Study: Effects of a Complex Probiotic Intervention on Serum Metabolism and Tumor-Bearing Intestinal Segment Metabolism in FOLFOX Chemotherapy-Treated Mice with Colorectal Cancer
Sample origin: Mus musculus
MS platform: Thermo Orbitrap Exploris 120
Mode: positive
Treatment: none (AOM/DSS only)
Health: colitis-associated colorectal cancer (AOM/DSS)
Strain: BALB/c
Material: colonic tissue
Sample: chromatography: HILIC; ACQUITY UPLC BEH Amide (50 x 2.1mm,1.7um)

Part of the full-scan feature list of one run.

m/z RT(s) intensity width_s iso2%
364.342 14 5.3e6 2 -
416.267 14 4.4e6 3 -
336.310 14 3.9e6 3 -
489.356 14 3.9e6 2 -
444.298 14 3.2e6 2 -
460.293 14 6.9e6 3 -
408.368 14 3.5e6 5 -
776.232 15 1.3e7 2 55
536.165 15 1.2e7 2 30
874.784 15 1.0e7 3 -
872.769 15 8.8e6 3 -
708.511 15 8.7e6 2 -
898.784 15 8.5e6 3 -
900.799 15 7.9e6 3 -
850.250 15 7.7e6 2 67
610.184 15 7.2e6 2 -
680.480 15 6.8e6 2 -
896.769 15 4.2e6 3 -
496.420 15 4.0e6 4 -
663.454 15 3.9e6 2 -
846.754 15 3.9e6 3 -
452.394 15 3.5e6 5 -
576.377 15 3.5e6 2 -
634.540 16 2.2e7 3 -
636.555 16 1.7e7 3 24
702.213 16 1.5e7 2 51
429.372 16 1.2e7 3 -
554.175 16 1.1e7 2 33
430.378 16 6.2e6 3 -
652.551 16 5.5e6 3 -
680.582 16 4.6e6 3 -
309.242 16 4.0e6 2 -
371.101 16 3.8e6 3 -
848.769 16 3.8e6 3 -
682.540 16 3.7e6 3 -
632.525 16 3.6e6 3 -
650.535 16 3.6e6 2 -
658.540 16 3.6e6 2 -
626.535 16 3.5e6 2 -
548.346 16 3.5e6 3 -
